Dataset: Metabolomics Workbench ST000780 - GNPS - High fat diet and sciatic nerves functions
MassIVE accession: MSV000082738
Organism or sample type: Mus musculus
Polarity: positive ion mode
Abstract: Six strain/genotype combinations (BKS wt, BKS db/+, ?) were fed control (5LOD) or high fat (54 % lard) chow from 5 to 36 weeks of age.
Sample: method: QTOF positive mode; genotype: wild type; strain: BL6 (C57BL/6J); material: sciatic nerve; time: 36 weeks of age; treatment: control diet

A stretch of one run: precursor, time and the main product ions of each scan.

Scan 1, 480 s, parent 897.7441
```text
#1 184.0720 ... 7
#2 207.9978 ... 4
#3 264.2677 ... 9
#4 282.2794 ... 1
#5 612.6094 ... 11
#6 630.6161 ... 38
#7 648.6253 ... 4
#8 689.6384 ... 14
#9 690.6481 ... 2
#10 711.6293 ... 1
#11 712.6303 ... 10
#12 792.6630 ... 100
#13 810.6786 ... 46
#14 837.6011 ... 2
#15 839.6929 ... 37
#16 862.6929 ... 1
#17 880.6852 ... 1
#18 897.7399 ... 34
```

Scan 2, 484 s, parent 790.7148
```text
#1 86.0978 ... 2
#2 124.9997 ... 5
#3 184.0731 ... 100
#4 185.0759 ... 28
#5 186.0774 ... 1
#6 605.5463 ... 5
#7 772.6728 ... 2
#8 788.1458 ... 7
```

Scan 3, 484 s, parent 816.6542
```text
#1 86.0981 ... 2
#2 125.0003 ... 4
#3 166.0625 ... 1
#4 184.0730 ... 45
#5 184.8505 ... 2
#6 184.9630 ... 3
#7 185.0755 ... 12
#8 186.0766 ... 1
#9 264.2671 ... 1
#10 552.3961 ... 2
#11 617.5998 ... 1
#12 618.6058 ... 2
#13 635.6132 ... 1
#14 636.6166 ... 3
#15 654.6385 ... 1
#16 798.6691 ... 11
#17 814.0494 ... 7
#18 816.6534 ... 100
```

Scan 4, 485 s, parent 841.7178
```text
#1 184.0729 ... 81
#2 185.0752 ... 11
#3 186.0789 ... 4
#4 195.0362 ... 5
#5 264.2682 ... 6
#6 265.2732 ... 4
#7 278.2849 ... 3
#8 631.6199 ... 6
#9 642.5991 ... 2
#10 643.6174 ... 25
#11 644.6299 ... 3
#12 656.5549 ... 2
#13 660.6228 ... 4
#14 661.6296 ... 32
#15 806.6760 ... 9
#16 816.6533 ... 11
#17 823.6792 ... 100
#18 824.6990 ... 3
```

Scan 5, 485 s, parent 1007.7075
```text
#1 184.0724 ... 13
#2 195.0371 ... 1
#3 651.6345 ... 1
#4 813.6781 ... 100
#5 1007.7072 ... 30
```

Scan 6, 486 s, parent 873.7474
```text
#1 184.0734 ... 17
#2 606.6119 ... 2
#3 624.6268 ... 4
#4 648.6192 ... 2
#5 687.6265 ... 3
#6 688.6270 ... 33
#7 689.6326 ... 1
#8 694.6548 ... 1
#9 786.6799 ... 3
#10 815.6949 ... 100
#11 856.7157 ... 2
```

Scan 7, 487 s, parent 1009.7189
```text
#1 184.0735 ... 12
#2 814.6857 ... 2
#3 815.6946 ... 100
#4 817.6525 ... 1
#5 1009.7156 ... 23
```

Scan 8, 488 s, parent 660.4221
```text
#1 123.1137 ... 9
#2 184.0762 ... 11
#3 250.2448 ... 13
#4 262.2500 ... 68
#5 266.2453 ... 5
#6 276.2771 ... 19
#7 290.2818 ... 38
#8 339.2892 ... 26
#9 630.6315 ... 7
#10 632.6107 ... 7
#11 642.5922 ... 14
#12 642.6127 ... 100
#13 643.3960 ... 14
```

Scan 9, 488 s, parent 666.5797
```text
#1 264.2702 ... 4
#2 282.2790 ... 4
#3 288.2412 ... 3
#4 289.2410 ... 5
#5 341.3033 ... 4
#6 342.3068 ... 15
#7 343.3097 ... 22
#8 344.3145 ... 18
#9 345.3123 ... 4
#10 362.2764 ... 3
#11 363.2791 ... 4
#12 364.2790 ... 4
#13 384.3760 ... 2
#14 630.6150 ... 7
#15 631.5485 ... 17
#16 648.6232 ... 100
#17 649.5474 ... 26
#18 664.4734 ... 3
```

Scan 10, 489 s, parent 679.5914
```text
#1 59.0633 ... 35
#2 263.2358 ... 5
#3 264.2390 ... 6
#4 379.2820 ... 10
#5 380.2862 ... 14
#6 381.2977 ... 42
#7 382.3031 ... 58
#8 407.0364 ... 3
#9 407.3135 ... 50
#10 408.3179 ... 69
#11 436.3426 ... 3
#12 546.4550 ... 8
#13 573.4838 ... 16
#14 574.4880 ... 100
#15 602.5160 ... 11
#16 661.6370 ... 4
#17 662.5369 ... 9
#18 677.4048 ... 3
```

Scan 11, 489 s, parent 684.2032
```text
#1 73.0482 ... 1
#2 147.0663 ... 2
#3 207.0324 ... 3
#4 221.0828 ... 6
#5 223.0632 ... 1
#6 267.0004 ... 2
#7 281.0510 ... 4
#8 295.1050 ... 1
#9 324.9849 ... 2
#10 341.0170 ... 20
#11 355.0672 ... 11
#12 400.9904 ... 2
#13 415.0340 ... 1
#14 429.0870 ... 28
#15 445.1145 ... 1
#16 489.0504 ... 1
#17 563.0750 ... 1
#18 684.1995 ... 100
```

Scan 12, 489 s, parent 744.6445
```text
#1 100.1124 ... 16
#2 184.0716 ... 10
#3 308.3292 ... 4
#4 321.3111 ... 6
#5 325.2692 ... 3
#6 339.2878 ... 100
#7 341.3041 ... 3
#8 344.1942 ... 3
#9 353.3040 ... 17
#10 367.3181 ... 7
#11 378.2736 ... 3
#12 392.2903 ... 7
#13 400.2078 ... 3
#14 406.3056 ... 50
#15 462.2954 ... 6
#16 603.5499 ... 74
#17 684.4821 ... 4
#18 726.5715 ... 5
```

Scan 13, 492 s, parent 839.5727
```text
#1 184.0735 ... 100
#2 195.0359 ... 51
#3 634.5825 ... 5
#4 656.5597 ... 20
#5 658.6392 ... 7
#6 659.6479 ... 37
#7 676.6569 ... 10
#8 677.6575 ... 74
#9 779.6139 ... 3
#10 780.5586 ... 25
#11 780.6052 ... 12
#12 821.6894 ... 7
#13 834.6636 ... 3
#14 839.5714 ... 19
```

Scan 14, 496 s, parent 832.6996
```text
#1 264.2669 ... 6
#2 265.2714 ... 8
#3 266.2744 ... 4
#4 618.6116 ... 5
#5 630.6102 ... 6
#6 632.6196 ... 16
#7 633.6260 ... 9
#8 634.6283 ... 15
#9 648.6208 ... 5
#10 650.6294 ... 13
#11 651.6335 ... 12
#12 652.6398 ... 19
#13 670.6520 ... 5
#14 689.6392 ... 33
#15 810.6755 ... 4
#16 812.6805 ... 7
#17 814.6885 ... 100
#18 832.6932 ... 58
```

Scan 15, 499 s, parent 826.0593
```text
#1 184.0722 ... 2
#2 262.2525 ... 14
#3 263.2544 ... 8
#4 264.2682 ... 3
#5 276.2664 ... 2
#6 280.2638 ... 2
#7 615.6225 ... 2
#8 627.6197 ... 11
#9 629.6404 ... 2
#10 630.6122 ... 2
#11 644.6306 ... 6
#12 645.6329 ... 36
#13 646.6398 ... 4
#14 663.6391 ... 5
#15 664.6552 ... 4
#16 685.6086 ... 3
#17 807.6832 ... 100
#18 808.6957 ... 2
```

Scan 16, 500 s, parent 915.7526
```text
#1 184.0715 ... 6
#2 264.2665 ... 8
#3 618.6141 ... 5
#4 630.6144 ... 25
#5 632.6287 ... 4
#6 648.6257 ... 34
#7 666.6357 ... 3
#8 721.5763 ... 1
#9 794.6757 ... 4
#10 795.6794 ... 3
#11 810.6750 ... 100
#12 812.6891 ... 3
#13 813.6903 ... 1
#14 816.6436 ... 28
#15 828.6868 ... 32
#16 856.5638 ... 2
#17 857.6768 ... 32
#18 915.7432 ... 99
```

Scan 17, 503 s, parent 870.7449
```text
#1 59.0631 ... 6
#2 184.0731 ... 4
#3 185.0762 ... 1
#4 264.2680 ... 5
#5 282.2791 ... 1
#6 602.6184 ... 1
#7 614.6217 ... 5
#8 616.6365 ... 1
#9 632.6301 ... 20
#10 650.6384 ... 3
#11 794.6822 ... 46
#12 812.6921 ... 13
#13 867.9480 ... 2
#14 870.7383 ... 100
```

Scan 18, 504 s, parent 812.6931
```text
#1 252.2678 ... 7
#2 264.2670 ... 24
#3 282.2780 ... 9
#4 368.3877 ... 6
#5 602.6183 ... 13
#6 614.6157 ... 44
#7 616.6331 ... 14
#8 632.6250 ... 87
#9 634.2753 ... 3
#10 650.6367 ... 17
#11 792.1340 ... 5
#12 794.6743 ... 100
#13 795.8649 ... 7
#14 796.2834 ... 6
#15 796.5250 ... 10
#16 796.7433 ... 8
#17 796.9554 ... 7
#18 812.6852 ... 18
```

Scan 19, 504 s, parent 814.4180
```text
#1 184.0737 ... 5
#2 264.2686 ... 20
#3 265.2719 ... 18
#4 266.2752 ... 6
#5 282.2788 ... 3
#6 604.6279 ... 3
#7 614.6194 ... 4
#8 615.6238 ... 9
#9 616.6274 ... 17
#10 618.6410 ... 3
#11 632.6304 ... 11
#12 633.6336 ... 29
#13 634.6369 ... 48
#14 651.6431 ... 3
#15 652.6479 ... 7
#16 794.6785 ... 4
#17 795.6844 ... 26
#18 796.6848 ... 100
```

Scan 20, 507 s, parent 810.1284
```text
#1 184.0751 ... 17
#2 264.2680 ... 46
#3 282.2809 ... 7
#4 390.2735 ... 15
#5 392.2906 ... 46
#6 419.3504 ... 100
#7 421.3645 ... 47
#8 542.3601 ... 10
#9 612.5878 ... 8
#10 614.6031 ... 7
#11 614.6303 ... 10
#12 616.6417 ... 10
#13 630.6157 ... 40
#14 632.6311 ... 7
#15 648.6232 ... 14
#16 669.6118 ... 67
#17 792.6314 ... 9
#18 792.6669 ... 64
```

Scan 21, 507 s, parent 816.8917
```text
#1 86.0985 ... 4
#2 104.1084 ... 1
#3 125.0007 ... 9
#4 166.0627 ... 2
#5 184.0733 ... 100
#6 184.8513 ... 6
#7 184.9629 ... 6
#8 185.0756 ... 35
#9 264.2681 ... 1
#10 265.2720 ... 1
#11 615.6210 ... 2
#12 633.6326 ... 1
#13 634.6365 ... 1
#14 635.6382 ... 1
#15 636.6403 ... 2
#16 739.6082 ... 2
#17 798.6864 ... 32
#18 814.0781 ... 12
```

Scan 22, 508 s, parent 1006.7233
```text
#1 116.9686 ... 2
#2 184.0738 ... 1
#3 185.0762 ... 1
#4 195.0357 ... 28
#5 264.2678 ... 3
#6 282.2742 ... 1
#7 614.6152 ... 4
#8 615.6288 ... 1
#9 632.6308 ... 15
#10 650.6411 ... 3
#11 794.6794 ... 42
#12 812.6143 ... 1
#13 812.6902 ... 18
#14 816.6957 ... 1
#15 1003.4486 ... 1
#16 1006.7170 ... 100
```

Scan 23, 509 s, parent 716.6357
```text
#1 267.2646 ... 4
#2 339.2881 ... 4
#3 341.3022 ... 32
#4 389.2982 ... 1
#5 397.3299 ... 2
#6 415.3386 ... 18
#7 417.3346 ... 2
#8 575.5331 ... 1
#9 607.5601 ... 11
#10 681.5961 ... 100
#11 699.5966 ... 14
#12 716.6295 ... 46
```

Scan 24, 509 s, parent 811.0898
```text
#1 184.0727 ... 17
#2 264.2669 ... 25
#3 390.2758 ... 5
#4 392.2895 ... 38
#5 393.2926 ... 5
#6 419.3476 ... 100
#7 420.3524 ... 15
#8 421.3607 ... 20
#9 542.3601 ... 6
#10 612.5988 ... 10
#11 630.6162 ... 38
#12 631.6194 ... 5
#13 648.6276 ... 7
#14 669.6124 ... 26
#15 670.6197 ... 12
#16 792.6625 ... 56
#17 793.6691 ... 17
#18 794.6868 ... 5
```

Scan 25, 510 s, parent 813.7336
```text
#1 184.0730 ... 14
#2 252.2678 ... 3
#3 253.2711 ... 2
#4 264.2677 ... 18
#5 265.2713 ... 14
#6 282.2786 ... 4
#7 283.2818 ... 2
#8 603.6225 ... 5
#9 614.6192 ... 5
#10 615.6222 ... 25
#11 617.6378 ... 5
#12 632.6295 ... 16
#13 633.6307 ... 65
#14 650.6381 ... 2
#15 651.6433 ... 11
#16 793.1345 ... 2
#17 794.6806 ... 3
#18 795.6810 ... 100
```

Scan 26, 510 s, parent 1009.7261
```text
#1 184.0728 ... 13
#2 815.6933 ... 100
#3 1009.7225 ... 19
```

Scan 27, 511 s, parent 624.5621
```text
#1 111.1174 ... 2
#2 264.2686 ... 12
#3 265.2714 ... 18
#4 266.2792 ... 9
#5 267.2869 ... 4
#6 268.2930 ... 2
#7 282.2791 ... 2
#8 339.2883 ... 100
#9 340.2921 ... 67
#10 341.2956 ... 44
#11 342.3069 ... 7
#12 588.5952 ... 6
#13 589.5505 ... 90
#14 604.6024 ... 2
#15 605.6050 ... 3
#16 606.5546 ... 21
#17 606.6053 ... 60
#18 607.5568 ... 62
```

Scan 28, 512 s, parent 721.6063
```text
#1 59.0633 ... 14
#2 184.0728 ... 3
#3 264.2597 ... 1
#4 282.2728 ... 1
#5 283.2805 ... 1
#6 283.2995 ... 1
#7 321.2115 ... 4
#8 323.2288 ... 1
#9 377.2386 ... 2
#10 381.3172 ... 1
#11 407.3038 ... 3
#12 409.3311 ... 3
#13 575.5117 ... 1
#14 575.5269 ... 1
#15 580.5352 ... 1
#16 606.5595 ... 14
#17 661.5142 ... 7
#18 721.5992 ... 100
```

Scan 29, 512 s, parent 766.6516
```text
#1 155.1058 ... 1
#2 184.0729 ... 1
#3 264.2705 ... 1
#4 265.2519 ... 1
#5 321.2185 ... 1
#6 465.3478 ... 1
#7 467.3691 ... 29
#8 491.7968 ... 1
#9 493.3870 ... 43
#10 495.4029 ... 1
#11 577.5164 ... 28
#12 625.4904 ... 1
#13 625.5197 ... 2
#14 766.6483 ... 100
```

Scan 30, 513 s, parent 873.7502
```text
#1 184.0730 ... 57
#2 185.0762 ... 14
#3 186.0782 ... 8
#4 653.6632 ... 4
#5 676.6558 ... 27
#6 688.6270 ... 11
#7 694.6669 ... 60
#8 815.6958 ... 100
#9 856.7185 ... 49
#10 870.6946 ... 5
```
